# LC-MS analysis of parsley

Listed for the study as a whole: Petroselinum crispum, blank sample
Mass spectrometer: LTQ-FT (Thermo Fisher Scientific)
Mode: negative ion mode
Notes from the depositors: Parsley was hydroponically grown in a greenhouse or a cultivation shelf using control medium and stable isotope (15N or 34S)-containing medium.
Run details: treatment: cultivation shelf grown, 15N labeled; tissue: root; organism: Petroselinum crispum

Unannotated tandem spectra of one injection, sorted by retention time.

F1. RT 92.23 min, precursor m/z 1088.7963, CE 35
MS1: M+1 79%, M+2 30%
357.2758(10);495.3113(15);712.8550(12);754.5657(9);758.7866(14);759.5320(17);763.3766(9);818.7335(38);925.2253(19);1031.5072(15);1043.9785(56);1044.8157(100);1045.7883(13);1072.7031(14)

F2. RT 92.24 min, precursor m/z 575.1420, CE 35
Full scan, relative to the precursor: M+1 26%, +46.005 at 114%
501.1375(15);519.3174(9);520.5968(4);531.1211(100)

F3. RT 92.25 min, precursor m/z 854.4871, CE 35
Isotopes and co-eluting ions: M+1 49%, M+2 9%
478.4323(8);479.3842(7);524.2178(29);525.2886(12);645.2705(6);758.5740(4);759.6254(6);808.4208(100);809.4498(65);810.7056(7);811.7231(5);816.9432(7);837.3016(6)

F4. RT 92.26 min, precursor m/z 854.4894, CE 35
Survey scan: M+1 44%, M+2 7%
478.3915(7);524.2125(10);525.1187(11);758.5861(7);759.5418(8);793.6182(7);808.5377(77);809.4764(100);810.8592(10);818.6155(4);819.6618(4);837.1274(5);840.6478(6)

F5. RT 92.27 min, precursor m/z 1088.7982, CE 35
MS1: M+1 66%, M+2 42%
503.0188(21);554.8922(25);714.8165(21);728.4968(18);758.6195(10);759.5256(14);760.4131(100);790.4079(40);904.9194(69);1044.0916(85);1044.9244(41);1054.3851(23);1072.3594(100)

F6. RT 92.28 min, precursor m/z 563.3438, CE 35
253.1417(4);269.0385(100);270.0953(9);431.2023(21);517.1929(27);545.7384(5)

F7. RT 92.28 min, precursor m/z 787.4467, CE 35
454.2795(12);455.3275(13);456.2174(100);457.3573(63);733.4601(6);740.7248(8);743.3884(5);749.5964(12);750.4800(9);751.5674(26);769.6843(7);780.1293(10)

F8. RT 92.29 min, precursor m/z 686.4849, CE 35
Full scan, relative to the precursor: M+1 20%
255.2508(32);279.2497(100);414.9973(4);423.3923(4);424.4391(14);433.1588(8);625.3035(11);626.3491(5);640.4451(52);662.7478(6);668.4786(10);671.2742(5);683.1989(6)

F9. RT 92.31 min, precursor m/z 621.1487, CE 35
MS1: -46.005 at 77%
525.3975(4);574.1238(11);575.1929(100);602.5762(7);603.3264(5);605.6832(5)

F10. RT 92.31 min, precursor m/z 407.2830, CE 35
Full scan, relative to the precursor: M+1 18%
343.3479(6);389.3563(100)

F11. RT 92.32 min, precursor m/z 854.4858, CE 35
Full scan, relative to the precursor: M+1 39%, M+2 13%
478.3246(14);479.2025(9);524.1481(22);525.2372(4);555.4525(5);741.6643(5);758.7184(11);759.5192(13);808.4927(100);809.4715(74);836.4263(4)

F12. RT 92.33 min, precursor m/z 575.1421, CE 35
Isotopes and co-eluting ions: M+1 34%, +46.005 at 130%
501.1938(20);519.2298(8);531.2408(100)

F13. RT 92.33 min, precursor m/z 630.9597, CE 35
331.0929(41);381.0506(30);431.1510(30);456.0618(29);500.9936(34);563.2408(42);581.8301(29);584.2722(100);585.5407(71);586.3049(31);601.9093(35);603.1157(29);612.3832(91);613.2935(55)

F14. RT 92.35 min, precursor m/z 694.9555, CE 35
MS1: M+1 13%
631.1330(100)

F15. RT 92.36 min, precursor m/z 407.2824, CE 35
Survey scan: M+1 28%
343.3881(8);389.3403(100)

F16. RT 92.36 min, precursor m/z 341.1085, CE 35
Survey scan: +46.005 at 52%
100.9689(12);113.0612(15);118.8492(12);130.8865(8);143.0785(20);160.8441(8);179.0862(80);183.0988(10);207.1626(9);297.0716(34);305.2575(8);323.3724(100);324.2513(17);325.2354(37)

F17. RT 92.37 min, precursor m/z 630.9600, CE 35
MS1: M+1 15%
218.9421(28);269.1806(43);281.1099(29);313.0093(22);331.1577(28);369.1824(28);381.1271(50);584.5599(48);586.4675(42);592.4006(27);595.5187(25);612.6118(100);613.3489(79);614.3078(57)

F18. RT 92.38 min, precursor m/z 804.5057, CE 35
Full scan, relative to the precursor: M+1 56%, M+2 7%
759.5726(23);760.4611(100);788.6148(17)

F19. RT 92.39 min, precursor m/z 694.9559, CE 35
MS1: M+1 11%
631.0457(100)

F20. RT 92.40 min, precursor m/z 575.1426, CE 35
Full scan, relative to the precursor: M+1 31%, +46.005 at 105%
501.2114(15);519.2558(5);531.1904(100)

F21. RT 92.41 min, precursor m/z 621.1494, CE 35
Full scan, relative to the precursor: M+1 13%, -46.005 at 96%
363.9998(4);574.1718(17);575.2977(100);576.7531(5);577.4505(7);593.0058(6);602.5699(8);603.2595(8)

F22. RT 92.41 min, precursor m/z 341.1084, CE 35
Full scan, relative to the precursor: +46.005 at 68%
112.9420(23);118.8827(7);142.9491(27);160.9024(16);178.9433(100);182.9943(14);213.0207(9);279.3088(19);285.1537(9);294.8866(29);296.9104(56);322.3227(45);323.1791(71);325.2191(39)

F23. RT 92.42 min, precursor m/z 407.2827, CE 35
343.3434(7);389.3615(100)

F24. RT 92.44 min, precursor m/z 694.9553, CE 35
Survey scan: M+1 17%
631.0530(100)

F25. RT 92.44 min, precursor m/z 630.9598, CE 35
219.0326(13);268.8957(15);330.9417(42);381.1171(30);430.9866(17);503.5283(11);556.5248(21);583.2060(12);584.1644(61);585.6434(40);594.4458(11);597.3519(12);612.3600(100);613.5219(55)

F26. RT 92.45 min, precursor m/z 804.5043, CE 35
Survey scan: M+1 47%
758.2842(4);759.5444(37);760.6044(100);776.7953(6);788.3814(20);789.7142(5)

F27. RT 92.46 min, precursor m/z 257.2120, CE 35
148.8426(8);155.0831(5);183.1111(9);195.1367(9);213.2065(100);219.0473(5);239.1745(65)

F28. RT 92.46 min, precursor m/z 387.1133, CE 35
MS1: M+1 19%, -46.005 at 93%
341.2726(100);343.2674(8);369.2883(17);371.3980(44);372.3930(7)

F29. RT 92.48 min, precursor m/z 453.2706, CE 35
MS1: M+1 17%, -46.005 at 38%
407.3542(100);435.1298(6)

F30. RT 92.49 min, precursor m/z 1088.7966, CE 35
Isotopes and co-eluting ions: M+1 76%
712.3975(34);741.2745(22);758.5278(25);759.4601(32);783.0471(29);835.7476(19);836.5964(37);950.3234(30);996.2968(46);1021.4657(15);1042.5775(33);1043.4619(81);1044.1357(29);1071.2671(100)

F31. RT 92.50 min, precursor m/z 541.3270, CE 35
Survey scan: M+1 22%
481.3940(100);494.5406(6);523.3637(14)

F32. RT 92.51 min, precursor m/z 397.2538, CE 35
251.2964(10);285.2054(10);325.2909(19);329.1646(14);335.1973(15);343.3212(100);351.0709(17);356.1239(8);369.4107(7);377.4325(17);379.1456(35);379.9245(18);381.0844(10);391.0402(11)

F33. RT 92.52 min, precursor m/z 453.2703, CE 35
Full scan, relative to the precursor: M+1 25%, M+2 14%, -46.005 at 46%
407.3535(100);435.0061(7)

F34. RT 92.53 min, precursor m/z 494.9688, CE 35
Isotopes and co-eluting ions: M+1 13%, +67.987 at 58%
431.0846(100);456.2484(5);457.9146(5)

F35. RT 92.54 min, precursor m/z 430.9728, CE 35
169.0055(53);230.9966(19);257.3175(13);269.0767(13);281.0474(100);371.2431(9);387.2143(16);391.1310(14);394.1842(11);403.9107(8);411.1079(9);412.4553(22);413.4198(21);415.1766(12)

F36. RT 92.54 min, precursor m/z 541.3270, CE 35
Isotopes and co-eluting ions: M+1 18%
481.4293(100);497.3499(4);523.3706(10)

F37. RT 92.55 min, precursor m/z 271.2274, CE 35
181.1831(4);197.1189(6);199.1590(5);225.1427(82);226.8000(23);241.1518(5);243.0491(5);253.2775(100);255.0666(4)

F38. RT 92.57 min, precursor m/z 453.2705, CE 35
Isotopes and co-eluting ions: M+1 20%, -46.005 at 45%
407.3547(100);435.1367(8)

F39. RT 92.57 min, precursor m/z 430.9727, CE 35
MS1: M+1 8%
153.0036(11);169.0308(67);231.0416(19);269.2129(15);280.9952(100);327.2638(9);339.8340(11);342.3773(11);347.0616(10);386.6644(14);402.8217(8);410.9088(20);412.2525(15);413.2045(23)

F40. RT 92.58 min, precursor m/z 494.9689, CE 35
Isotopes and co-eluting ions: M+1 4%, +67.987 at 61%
431.1291(100);456.3211(4);476.3914(4);477.4189(6);479.1908(8)

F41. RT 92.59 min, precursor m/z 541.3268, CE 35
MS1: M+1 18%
480.8852(10);481.4933(100);495.2604(5);523.3099(10)

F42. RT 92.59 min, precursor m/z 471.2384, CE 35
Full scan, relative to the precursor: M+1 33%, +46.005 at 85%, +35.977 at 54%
245.0772(9);251.0638(8);295.3044(75);311.3181(64);409.4232(40);415.4431(8);425.0327(13);426.2686(41);427.3112(100);435.3871(15);439.5094(7);452.2265(17);453.4782(40);455.6696(12)

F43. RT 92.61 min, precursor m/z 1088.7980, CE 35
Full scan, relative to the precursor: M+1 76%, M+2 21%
546.2738(11);713.3124(8);758.7117(17);891.4897(10);984.8108(8);1020.2843(7);1025.5680(8);1043.5353(100);1045.4967(16);1048.1494(20);1059.8940(11);1062.1708(6);1067.5742(6);1082.4745(8)

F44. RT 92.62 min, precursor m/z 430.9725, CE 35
168.9975(92);230.8788(16);269.0330(38);281.0056(100);283.1016(11);343.3556(8);347.0169(8);359.8664(8);384.2659(14);385.2667(9);386.4381(12);387.3345(21);412.3032(17);413.4166(43)

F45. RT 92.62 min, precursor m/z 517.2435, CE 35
375.1824(7);403.8718(7);435.4634(10);445.5367(9);463.3505(100);471.3439(11);473.2283(45);475.7834(6);479.0080(13);479.9166(7);489.2817(22);499.3542(66);507.9548(15);511.2807(10)

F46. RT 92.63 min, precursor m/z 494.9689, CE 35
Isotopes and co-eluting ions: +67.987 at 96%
431.0367(100);456.2554(4);458.1784(4)

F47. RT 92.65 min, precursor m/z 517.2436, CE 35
187.0215(12);387.3577(11);425.1215(25);433.3141(32);454.2610(11);455.4966(11);457.5551(40);461.4020(10);463.4974(100);471.2148(34);485.4350(24);498.8960(45);499.6740(32);501.4761(16)

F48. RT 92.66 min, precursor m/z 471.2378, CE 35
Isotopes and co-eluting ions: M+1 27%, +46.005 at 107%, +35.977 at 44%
267.2086(17);269.1714(25);287.2847(15);295.2934(67);311.2346(93);391.4153(20);409.2850(72);425.0580(25);426.2689(92);427.2695(100);435.1958(44);436.3819(26);452.1957(18);453.3074(97)

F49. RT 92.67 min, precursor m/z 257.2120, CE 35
108.0760(9);185.1172(19);195.1854(17);197.0219(9);200.2243(4);202.9724(5);213.1559(34);220.9494(14);239.1689(100)

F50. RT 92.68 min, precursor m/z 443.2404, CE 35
193.0685(15);241.1414(17);275.1152(19);285.1213(15);353.3091(47);380.9778(32);385.1187(16);387.3880(100);389.4344(29);397.1280(39);399.2773(50);409.3285(36);424.9356(84);429.4125(14)

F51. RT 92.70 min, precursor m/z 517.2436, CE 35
187.1761(11);329.3371(9);381.0701(19);388.2148(13);403.0060(12);429.1144(10);444.8992(27);463.3912(100);470.6826(24);473.2346(23);494.7426(15);499.2483(77);501.2216(18);515.4016(20)

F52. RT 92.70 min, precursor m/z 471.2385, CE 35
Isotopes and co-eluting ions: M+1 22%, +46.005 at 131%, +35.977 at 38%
287.2935(19);295.1671(65);305.3306(16);311.2656(100);355.3443(15);367.1831(14);391.3354(18);409.2945(80);424.9592(28);426.3427(55);427.3488(88);435.1124(27);452.2241(25);453.3355(83)

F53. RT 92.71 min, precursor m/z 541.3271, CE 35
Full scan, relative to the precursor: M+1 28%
481.4407(19);482.4583(100);497.1811(13);524.4268(10)

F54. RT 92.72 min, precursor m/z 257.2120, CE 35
129.0701(4);172.9821(5);181.0398(6);185.0777(5);185.9916(5);187.2110(6);195.1783(20);213.2708(28);221.0948(11);239.1097(100);239.8457(9);241.0657(15)

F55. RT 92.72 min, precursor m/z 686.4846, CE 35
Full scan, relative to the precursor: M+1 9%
255.3117(33);256.2357(23);279.2658(100);280.2653(42);423.2713(16);443.2448(7);444.2874(10);558.3253(7);640.3194(43);667.9533(11);668.7092(14);669.4413(7);671.3550(7);677.7856(12)

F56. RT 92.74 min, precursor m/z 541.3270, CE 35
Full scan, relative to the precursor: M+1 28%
481.3437(13);482.3542(100);496.4160(4);497.4084(8);524.1895(7)

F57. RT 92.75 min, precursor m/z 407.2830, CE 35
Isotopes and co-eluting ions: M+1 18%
343.3742(7);389.3551(100)

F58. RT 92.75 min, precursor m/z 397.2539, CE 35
195.0598(20);251.1761(21);325.3000(41);328.9555(15);335.3722(27);343.3191(74);350.9277(23);353.2764(77);354.1396(18);356.0064(22);359.1994(16);377.3585(21);379.3290(100);380.1294(42)

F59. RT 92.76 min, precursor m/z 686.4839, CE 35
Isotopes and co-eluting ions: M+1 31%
255.2981(36);256.2715(18);279.2385(100);423.3506(10);424.3553(14);443.1710(16);444.2169(10);625.3940(7);632.7820(7);640.5951(46);650.3132(7);654.3796(8);668.3500(21);669.1502(9)

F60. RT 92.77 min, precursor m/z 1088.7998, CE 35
531.5839(24);758.6806(23);759.4746(15);777.1807(14);850.5477(15);893.9520(21);941.5239(20);981.1240(23);1043.0530(100);1043.7227(82);1053.9507(15);1057.2587(12);1064.8948(21);1071.4744(38)

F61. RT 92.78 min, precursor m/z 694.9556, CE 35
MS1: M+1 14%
631.1231(100)

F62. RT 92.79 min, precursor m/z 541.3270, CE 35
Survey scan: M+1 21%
481.4196(11);482.4752(100);497.4911(5);524.3693(6)

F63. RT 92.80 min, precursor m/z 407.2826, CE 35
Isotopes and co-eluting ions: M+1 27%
343.3870(5);389.3690(100)

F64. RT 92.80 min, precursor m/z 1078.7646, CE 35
748.7051(21);749.6429(31);750.5898(100);923.0498(4);1012.6184(7);1028.6311(6)

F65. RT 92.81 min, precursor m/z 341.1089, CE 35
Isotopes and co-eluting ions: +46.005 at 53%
112.9958(13);143.0756(12);160.9941(21);178.9982(60);183.0431(14);207.2079(12);209.1206(11);257.3234(26);279.3329(18);286.9568(13);297.2284(24);322.3151(21);323.2680(100);325.3033(16)

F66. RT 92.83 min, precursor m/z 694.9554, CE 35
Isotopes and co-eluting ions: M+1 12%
631.0240(100)

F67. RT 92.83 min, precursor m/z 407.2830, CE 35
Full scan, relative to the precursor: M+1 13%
343.4153(7);389.3420(100)

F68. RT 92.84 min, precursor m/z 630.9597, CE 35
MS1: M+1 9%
269.1902(63);274.0952(62);280.9104(51);331.1087(44);452.4122(40);463.0861(36);543.6378(65);552.3273(37);559.5919(39);563.1923(57);584.3846(87);585.8497(35);612.1035(60);612.8857(100)

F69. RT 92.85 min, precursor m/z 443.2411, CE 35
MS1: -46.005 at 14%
243.1358(14);277.1707(23);279.3098(19);293.2037(40);324.1432(12);335.3664(29);353.2463(26);365.2015(12);387.3816(100);389.3888(57);397.0285(29);399.2802(61);407.2097(52);425.3543(77)

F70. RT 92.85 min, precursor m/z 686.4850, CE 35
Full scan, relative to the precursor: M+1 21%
255.3128(39);279.2629(100);329.1028(5);348.2782(5);410.2262(7);423.2673(14);443.4861(16);444.3882(23);447.5135(6);602.1986(4);640.4964(15);668.3094(16);669.2026(6);678.3127(7)

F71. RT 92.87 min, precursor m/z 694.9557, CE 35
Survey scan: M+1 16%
631.0342(100)

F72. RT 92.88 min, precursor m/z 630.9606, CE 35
281.0481(64);300.3446(45);319.0054(62);331.1830(100);369.1838(26);454.2579(48);584.2597(74);585.4845(41);586.5294(45);592.4556(45);608.1985(33);612.5099(70);613.3518(43);614.2505(78)

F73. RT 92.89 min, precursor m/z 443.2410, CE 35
292.9893(24);327.1971(14);339.3440(15);347.3761(21);353.1927(23);355.4313(22);369.4340(15);387.2836(100);389.0256(32);397.3368(21);399.3353(13);407.4358(17);409.3542(19);425.3540(45)

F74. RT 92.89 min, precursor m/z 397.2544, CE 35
153.1950(24);219.0717(15);227.1813(14);290.8976(14);335.3278(29);339.6850(14);341.2004(36);343.3165(91);351.2412(47);353.1180(100);355.2925(44);359.0305(33);378.8719(55);379.8488(27)

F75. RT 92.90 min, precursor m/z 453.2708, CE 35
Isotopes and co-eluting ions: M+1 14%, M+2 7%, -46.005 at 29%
408.3901(100);436.0172(9)

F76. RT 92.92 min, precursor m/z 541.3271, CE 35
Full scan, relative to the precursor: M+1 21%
481.3633(100)

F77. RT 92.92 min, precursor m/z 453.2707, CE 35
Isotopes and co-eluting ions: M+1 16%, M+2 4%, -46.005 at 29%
407.3232(100);435.0622(6)

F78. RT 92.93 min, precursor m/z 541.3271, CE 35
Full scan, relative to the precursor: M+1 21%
371.0972(4);481.3431(17);482.8233(32);483.4570(100);497.1218(14);498.4335(14);499.3483(10);525.1355(7);526.2128(4);534.6257(5)

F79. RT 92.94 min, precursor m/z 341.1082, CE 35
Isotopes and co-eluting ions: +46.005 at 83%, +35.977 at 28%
100.8999(18);112.9668(20);119.0157(13);143.1460(16);160.9489(23);178.9549(84);184.9471(14);207.2013(15);285.0652(20);294.9638(19);297.1130(41);322.2457(50);323.2708(100);325.2582(28)

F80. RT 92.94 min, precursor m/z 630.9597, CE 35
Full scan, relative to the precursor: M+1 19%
219.0384(21);280.8745(85);319.2214(33);331.1198(24);381.2225(46);431.1926(36);584.2266(92);585.1569(53);587.3624(26);597.5163(45);611.3672(52);612.3279(87);613.8674(100);614.4921(59)

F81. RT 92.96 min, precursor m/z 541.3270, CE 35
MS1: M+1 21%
481.3683(100)

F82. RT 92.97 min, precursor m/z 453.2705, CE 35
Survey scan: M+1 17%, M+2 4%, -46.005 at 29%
407.3936(100);435.2010(4)

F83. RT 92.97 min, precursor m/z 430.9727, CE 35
168.9545(38);269.0751(18);281.0858(100);325.2379(7);327.2891(9);340.4138(9);341.1052(8);381.0719(7);386.3028(9);387.2814(8);392.4703(7);399.7563(8);412.2259(13);413.2056(25)

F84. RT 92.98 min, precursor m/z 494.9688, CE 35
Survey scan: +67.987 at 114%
431.1106(100);479.1182(5)

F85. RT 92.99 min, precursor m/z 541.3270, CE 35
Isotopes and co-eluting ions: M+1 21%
481.4188(10);482.5118(14);483.4590(100);496.9808(4);525.5495(6)

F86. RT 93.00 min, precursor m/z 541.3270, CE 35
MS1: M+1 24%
481.3521(100)

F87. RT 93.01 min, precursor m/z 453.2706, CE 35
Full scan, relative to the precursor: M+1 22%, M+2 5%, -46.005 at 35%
407.4649(100);435.1176(7)

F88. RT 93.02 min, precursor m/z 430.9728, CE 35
168.9839(60);242.8947(20);257.2454(12);269.1789(38);281.0432(100);307.3475(12);318.9155(11);358.1269(11);363.1984(11);385.0912(10);387.4436(20);411.1142(10);412.7372(35);413.4867(72)

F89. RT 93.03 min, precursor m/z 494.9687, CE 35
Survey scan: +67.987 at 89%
431.0430(100);456.3568(10);458.1873(6);476.2791(6);477.1859(8);479.3969(6)

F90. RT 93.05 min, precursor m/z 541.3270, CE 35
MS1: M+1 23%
481.3135(9);482.3616(20);483.4921(100);497.4833(6);498.4373(5);525.1926(7)

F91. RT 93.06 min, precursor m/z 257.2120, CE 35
109.0608(4);138.9867(7);141.1712(13);172.9490(17);183.0753(13);195.1387(17);196.9371(31);201.0357(5);211.2387(74);213.0832(85);239.1724(100);240.1275(13);241.2807(22);253.1434(8)
